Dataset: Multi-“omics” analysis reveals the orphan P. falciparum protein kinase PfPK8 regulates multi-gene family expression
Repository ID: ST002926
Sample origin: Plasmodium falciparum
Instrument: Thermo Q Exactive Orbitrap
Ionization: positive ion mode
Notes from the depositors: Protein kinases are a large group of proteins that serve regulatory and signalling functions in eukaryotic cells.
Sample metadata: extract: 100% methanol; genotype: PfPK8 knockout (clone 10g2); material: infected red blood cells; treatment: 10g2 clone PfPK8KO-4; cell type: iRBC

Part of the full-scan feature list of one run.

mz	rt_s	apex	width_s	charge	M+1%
208.938	1576	8.4e5	17	-	-
789.821	1576	7.6e5	12	-	-
614.811	1576	7.4e5	15	-	-
946.795	1576	7.1e5	13	-	-
1030.777	1576	6.8e5	16	1	18
926.786	1576	6.4e5	13	1	28
1136.742	1576	6.4e5	12	1	21
636.792	1576	5.3e5	14	-	-
873.804	1576	4.9e5	12	-	-
696.815	1576	4.4e5	13	-	-
1114.759	1576	4.1e5	13	-	-
915.796	1576	3.4e5	14	-	-
782.776	1576	3.0e5	13	-	-
759.322	1576	2.5e5	12	2	96
885.297	1576	2.4e5	9	2	138
170.950	1576	2.4e5	14	-	-
1094.749	1576	2.3e5	9	-	-
854.296	1576	2.3e5	5	-	-
541.820	1576	2.0e5	12	-	-
833.784	1576	1.8e5	13	-	-
812.303	1576	1.7e5	13	2	95
507.376	1576	1.7e5	5	-	-
739.313	1576	1.5e5	7	2	114
718.798	1576	1.4e5	10	-	-
98.310	1576	1.3e5	10	-	-
1242.702	1576	1.3e5	18	-	-
173.079	1576	1.3e5	5	-	-
128.964	1577	1.1e6	7	-	-
128.945	1577	8.2e5	13	-	-
853.794	1577	6.9e5	13	-	-
128.940	1577	5.3e5	13	-	-
539.847	1577	4.4e5	13	-	-
497.856	1577	4.1e5	14	-	-
580.367	1577	2.1e5	6	2	78
622.358	1577	2.1e5	12	2	76
1105.742	1577	2.1e5	14	-	-
664.349	1577	1.9e5	17	-	-
999.776	1577	1.9e5	12	-	-
168.926	1577	1.8e5	15	-	-
1116.732	1577	1.7e5	6	-	-
340.865	1577	1.6e5	19	-	-
296.905	1577	1.5e5	13	-	-
1001.749	1577	1.4e5	8	-	-
625.798	1577	1.3e5	5	-	-
1231.712	1577	1.3e5	14	-	-
959.756	1577	1.2e5	17	-	-
517.865	1578	7.2e5	16	1	8
168.965	1578	2.7e5	12	-	-
1032.752	1578	2.7e5	6	-	-
234.949	1578	2.3e5	10	-	-
538.375	1578	2.0e5	7	-	-
718.837	1578	1.5e5	8	-	-
128.966	1579	8.8e5	13	-	-
169.949	1579	3.5e5	17	-	-
519.837	1579	1.8e5	15	-	-
917.767	1579	1.6e5	11	-	-
568.874	1579	1.4e5	13	-	-
269.194	1579	1.3e5	110	-	-
128.971	1581	1.5e5	9	-	-
168.961	1582	1.6e5	5	-	-
217.068	1590	1.6e5	17	-	-
299.712	1590	1.4e5	41	-	-
184.920	1600	1.9e5	8	-	-
250.892	1600	1.7e5	8	-	-
144.927	1601	5.7e5	9	-	-
266.866	1602	1.6e5	7	-	-
200.894	1603	2.0e5	7	-	-
282.840	1605	1.9e5	7	-	-
162.900	1606	1.3e5	28	-	-
160.901	1607	8.1e5	28	-	-
216.868	1607	3.0e5	25	-	-
298.814	1607	2.6e5	39	-	-
260.858	1607	1.4e5	28	-	-
360.814	1607	1.2e5	40	-	-
622.727	1608	1.4e5	36	-	-
338.832	1617	8.7e5	17	1	4
138.919	1617	7.6e5	22	-	-
176.859	1617	2.3e5	12	-	-
238.876	1617	2.2e5	17	-	-
176.889	1617	1.2e5	13	-	-
314.787	1618	1.3e6	14	1	3
232.842	1618	1.3e6	15	-	-
376.788	1618	1.2e6	15	1	4
638.701	1618	7.1e5	14	1	8
476.744	1618	5.5e5	13	1	7
234.840	1618	3.5e5	17	-	-
414.743	1618	2.9e5	14	-	-
416.742	1618	1.5e5	13	-	-
876.570	1618	1.4e5	17	-	-
878.568	1618	1.4e5	17	1	28
96.928	1619	7.7e5	19	-	-
438.788	1619	6.2e5	14	1	6
538.745	1619	3.8e5	12	1	10
676.657	1619	3.6e5	18	1	26
370.754	1619	3.6e5	14	-	-
738.658	1619	2.9e5	14	1	12
180.871	1619	2.0e5	14	-	-
776.614	1619	2.0e5	18	1	32
514.700	1619	1.5e5	16	1	20
838.615	1619	1.5e5	19	-	-
140.918	1619	1.4e5	21	-	-
576.700	1620	3.2e5	15	1	24
452.699	1620	2.8e5	14	-	-
340.830	1620	2.7e5	15	-	-
372.752	1620	1.6e5	14	-	-
454.697	1620	1.4e5	13	-	-
614.656	1620	1.4e5	13	-	-
250.051	1621	6.7e5	26	1	7
425.205	1621	1.5e5	20	1	24
221.042	1638	1.6e5	68	-	-
200.894	1645	1.2e5	25	-	-
144.927	1658	2.7e5	33	-	-
166.050	1667	2.4e5	43	1	9
128.953	1668	1.4e5	26	-	-
223.097	1669	7.8e5	13	1	14
256.154	1670	1.2e5	10	-	-
333.146	1671	4.1e5	11	1	20
238.144	1671	1.5e5	11	-	-
123.044	1671	1.5e5	10	-	-
172.116	1671	1.4e5	11	-	-
209.069	1671	1.2e5	17	-	-
239.128	1672	9.6e5	11	1	14
161.096	1672	8.4e5	16	1	13
165.055	1672	7.5e5	10	1	9
183.065	1672	7.4e5	10	1	11
268.191	1672	7.1e5	1067	-	-
294.207	1672	5.6e5	11	1	20
221.117	1672	5.2e5	11	1	13
312.217	1672	5.2e5	11	1	18
277.180	1672	4.7e5	10	1	19
251.164	1672	4.0e5	312	-	-
203.107	1672	3.8e5	11	1	12
340.247	1672	2.6e5	7	1	26
244.191	1672	1.9e5	7	-	-
295.191	1672	1.8e5	11	1	18
317.172	1672	1.3e5	10	-	-
104.071	1673	2.8e5	18	-	-
415.245	1673	1.5e5	12	1	17
334.752	1674	2.6e5	23	-	-
183.086	1674	1.5e5	18	-	-
307.213	1674	1.5e5	21	-	-
233.042	1674	1.4e5	86	-	-
459.272	1674	1.4e5	14	1	21
243.196	1675	1.9e5	14	1	19
205.068	1675	1.6e5	14	-	-
123.055	1678	3.0e5	108	-	-
151.097	1678	2.5e5	21	-	-
224.128	1678	1.5e5	27	-	-
167.034	1679	1.4e5	18	-	-
382.780	1681	2.2e5	10	-	-
527.377	1681	1.9e5	16	-	-
462.332	1682	1.5e5	8	2	44
391.795	1682	1.2e5	5	-	-
426.975	1683	1.6e5	12	3	55
447.836	1684	4.6e5	12	2	41
133.086	1684	1.9e5	23	-	-
244.155	1684	1.4e5	56	-	-
151.112	1684	1.2e5	3	-	-
102.091	1685	4.5e5	14	-	-
413.791	1685	2.2e5	18	-	-
788.614	1685	1.8e5	20	-	-
190.144	1685	1.6e5	5	-	-
356.756	1685	1.5e5	5	-	-
121.072	1685	1.5e5	14	-	-
179.107	1687	5.2e5	397	-	-
461.833	1687	3.4e5	15	-	-
426.640	1687	2.5e5	9	-	-
734.569	1687	2.4e5	16	-	-
172.133	1687	2.4e5	12	-	-
195.122	1687	2.0e5	39	-	-
813.683	1687	2.0e5	15	-	-
763.604	1687	1.9e5	16	-	-
250.051	1687	3.6e5	15	-	-
217.180	1687	3.1e5	17	-	-
157.086	1687	2.1e5	6	-	-
133.072	1687	2.0e5	25	-	-
227.139	1687	2.0e5	8	-	-
135.102	1687	1.7e5	18	-	-
173.129	1687	1.6e5	10	-	-
217.107	1688	6.1e5	23	-	-
171.102	1688	3.2e5	20	-	-
244.191	1688	3.1e5	5	-	-
469.839	1688	3.0e5	12	-	-
229.181	1688	3.0e5	18	-	-
194.118	1688	2.9e5	17	-	-
196.133	1688	2.5e5	8	-	-
212.165	1688	2.5e5	16	-	-
177.055	1688	2.5e5	12	-	-
267.172	1688	2.5e5	10	-	-
287.221	1688	2.4e5	8	-	-
314.251	1688	2.3e5	5	-	-
338.244	1688	2.1e5	10	-	-
383.217	1688	2.1e5	6	-	-
241.155	1688	1.8e5	12	-	-
155.107	1688	1.2e5	4	-	-
497.337	1689	1.3e6	17	1	43
349.265	1689	1.2e6	30	2	36
304.249	1689	9.1e5	13	-	-
243.207	1689	6.3e5	12	-	-
221.176	1689	6.3e5	5	-	-
199.169	1689	5.8e5	10	-	-
175.097	1689	4.6e5	8	-	-
356.255	1689	4.0e5	8	-	-
334.186	1689	4.0e5	6	-	-
453.239	1689	3.6e5	4	-	-
130.966	1689	3.4e5	13	-	-
234.077	1689	3.1e5	18	-	-
249.137	1689	3.1e5	18	-	-
214.180	1689	3.0e5	14	-	-
232.154	1689	2.9e5	17	-	-
116.071	1689	2.8e5	116	-	-
215.128	1689	2.8e5	11	-	-
410.336	1689	2.8e5	8	-	-
815.699	1689	2.5e5	20	-	-
239.139	1689	2.5e5	12	-	-
201.185	1689	2.4e5	9	-	-
219.187	1689	2.2e5	13	-	-
228.196	1689	2.1e5	9	-	-
132.965	1689	2.1e5	3	-	-
396.332	1689	1.3e5	4	-	-
298.274	1689	1.3e5	7	-	-
280.163	1690	5.9e5	17	-	-
378.212	1690	4.2e5	21	-	-
234.134	1690	3.9e5	18	-	-
310.243	1690	3.4e5	15	-	-
351.586	1690	3.0e5	5	-	-
253.191	1690	2.4e5	11	-	-
385.244	1690	1.6e5	11	-	-
384.311	1691	7.6e5	14	-	-
230.175	1691	5.9e5	7	-	-
525.881	1691	5.0e5	24	-	-
163.075	1691	4.9e5	18	-	-
183.078	1691	4.9e5	11	-	-
354.284	1691	4.4e5	14	-	-
185.154	1691	1.7e5	9	-	-
229.191	1692	4.9e5	13	-	-
318.191	1692	3.5e5	16	-	-
248.149	1692	3.2e5	19	-	-
195.138	1692	1.3e5	10	-	-
183.102	1692	1.3e5	10	-	-
397.284	1693	3.4e5	12	-	-
304.176	1693	2.2e5	6	-	-
352.306	1693	1.9e5	10	-	-
526.875	1694	7.8e5	17	-	-
170.154	1694	5.4e5	11	-	-
194.154	1694	3.5e5	10	-	-
414.321	1694	3.1e5	5	-	-
354.239	1694	1.9e5	15	-	-
213.160	1695	1.0e6	25	-	-
114.091	1695	6.3e5	21	-	-
111.044	1695	5.1e5	27	-	-
171.113	1695	4.8e5	8	-	-
124.087	1695	4.2e5	16	-	-
225.160	1695	4.1e5	22	-	-
188.128	1695	3.7e5	12	-	-
428.336	1695	3.5e5	10	-	-
214.144	1695	3.4e5	4	-	-
156.138	1695	2.0e5	11	-	-
213.150	1695	1.6e5	10	-	-
453.259	1696	1.2e6	5	-	-
368.317	1696	1.0e6	13	-	-
116.107	1696	6.6e5	19	-	-
227.199	1696	6.4e5	9	-	-
186.149	1696	6.1e5	12	-	-
343.154	1696	6.0e5	10	-	-
323.233	1696	5.8e5	19	-	-
314.251	1696	4.3e5	5	-	-
324.228	1696	4.0e5	31	-	-
288.254	1696	3.9e5	16	-	-
205.086	1696	2.1e5	13	-	-
150.112	1696	1.5e5	28	-	-
679.633	1697	1.2e6	7	-	-
226.180	1697	6.9e5	15	-	-
692.523	1697	5.2e5	12	-	-
142.123	1697	5.1e5	7	-	-
169.086	1697	4.6e5	15	-	-
317.243	1697	4.6e5	23	-	-
235.913	1697	2.6e5	11	-	-
284.223	1697	2.2e5	15	-	-
385.315	1697	1.8e5	12	-	-
883.610	1698	1.1e6	9	-	-
311.233	1698	6.7e5	7	-	-
606.553	1698	6.1e5	6	-	-
201.160	1698	4.5e5	31	-	-
327.228	1698	4.3e5	5	-	-
762.532	1698	2.5e5	9	-	-
446.322	1699	4.6e5	7	-	-
399.252	1699	4.3e5	7	-	-
299.234	1699	3.2e5	14	-	-
605.550	1700	8.8e5	7	-	-
211.144	1700	8.4e5	11	-	-
812.540	1700	5.7e5	29	-	-
865.577	1700	4.8e5	12	-	-
97.684	1700	3.2e5	33	-	-
343.306	1700	1.1e6	6	-	-
229.155	1700	1.1e6	22	-	-
360.181	1700	8.1e5	17	-	-
298.274	1700	7.1e5	4	-	-
187.144	1700	6.7e5	5	-	-
356.257	1700	6.6e5	15	-	-
226.144	1700	5.9e5	16	-	-
100.112	1700	5.7e5	33	-	-
385.244	1700	5.5e5	4	-	-
258.181	1701	7.1e5	17	-	-
208.170	1701	6.4e5	11	-	-
163.133	1701	5.0e5	9	-	-
716.520	1701	5.0e5	11	-	-
290.187	1701	2.8e5	10	-	-
316.285	1701	2.6e5	17	-	-
340.192	1702	1.1e6	27	-	-
439.327	1702	6.6e5	19	-	-
679.354	1704	8.4e5	10	-	-
667.512	1704	7.6e5	13	-	-
272.197	1705	1.1e6	25	-	-
277.731	1705	6.6e5	10	-	-
215.165	1705	3.5e5	27	-	-
100.109	1705	2.7e5	29	-	-
372.268	1706	1.3e6	31	-	-
347.249	1706	1.3e6	6	-	-
566.428	1706	1.1e6	20	-	-
717.467	1706	1.1e6	20	1	42
209.165	1706	9.8e5	15	-	-
788.614	1706	9.6e5	11	1	31
695.506	1706	9.4e5	24	-	-
113.334	1706	9.4e5	28	-	-
221.175	1706	8.7e5	5	-	-
362.789	1706	7.9e5	11	-	-
485.332	1706	7.1e5	5	-	-
169.876	1706	6.8e5	22	-	-
301.249	1706	6.6e5	5	-	-
359.237	1706	5.7e5	16	-	-
156.138	1706	2.4e5	14	-	-
257.150	1706	2.3e5	23	-	-
113.585	1706	1.8e5	9	-	-
498.402	1707	9.3e5	7	-	-
473.334	1707	7.5e5	16	-	-
314.220	1707	6.4e5	6	-	-
413.298	1707	6.3e5	8	-	-
349.766	1707	5.4e5	13	-	-
170.127	1707	2.2e5	17	-	-
451.328	1708	1.2e6	25	-	-
244.174	1708	8.5e5	6	-	-
130.123	1708	6.0e5	9	-	-
329.244	1708	5.9e5	24	-	-
314.246	1708	2.9e5	15	-	-
298.212	1708	2.8e5	16	-	-
85.189	1708	2.7e5	34	-	-
467.323	1709	1.3e6	22	-	-
748.577	1709	9.8e5	42	-	-
464.334	1709	8.3e5	13	-	-
732.552	1709	6.7e5	16	-	-
693.490	1709	6.0e5	16	-	-
213.178	1709	5.7e5	7	-	-
526.874	1709	3.4e5	11	-	-
473.379	1709	3.1e5	6	-	-
347.751	1709	2.8e5	5	-	-
463.353	1709	2.5e5	9	-	-
130.966	1710	5.5e5	13	-	-
476.327	1710	3.4e5	14	-	-
906.683	1710	3.1e5	17	-	-
199.152	1710	2.4e5	8	-	-
214.090	1710	1.3e6	16	-	-
677.496	1710	9.1e5	25	-	-
813.683	1710	7.8e5	9	-	-
328.260	1710	4.9e5	26	-	-
498.365	1710	2.7e5	8	-	-
461.856	1711	9.5e5	24	-	-
619.480	1711	7.5e5	9	-	-
410.326	1711	7.3e5	5	-	-
745.557	1711	6.6e5	9	-	-
470.441	1711	6.1e5	12	-	-
742.536	1711	5.9e5	7	-	-
383.297	1711	5.7e5	9	-	-
680.012	1711	4.6e5	10	-	-
437.313	1711	3.1e5	29	-	-
539.415	1711	3.0e5	28	-	-
724.569	1712	1.2e6	18	1	61
627.432	1712	1.1e6	17	-	-
734.568	1712	1.0e6	35	-	-
526.374	1712	8.5e5	9	-	-
683.522	1712	5.7e5	12	-	-
355.762	1712	5.2e5	16	-	-
343.329	1712	2.7e5	7	-	-
85.064	1713	1.0e6	38	-	-
905.678	1713	1.0e6	21	-	-
201.204	1713	8.0e5	16	-	-
235.173	1713	7.7e5	30	-	-
711.503	1713	7.7e5	18	-	-
124.087	1713	5.9e5	3	-	-
357.282	1713	5.9e5	17	-	-
678.501	1713	2.9e5	9	-	-
207.159	1713	2.6e5	25	-	-
334.186	1713	2.0e5	6	-	-
464.837	1714	4.9e5	8	-	-
271.226	1714	2.5e5	10	-	-
452.360	1715	5.7e5	35	-	-
350.253	1715	4.1e5	12	-	-
231.170	1716	1.3e6	44	-	-
453.878	1716	2.2e5	4	-	-
457.338	1717	8.3e5	16	-	-
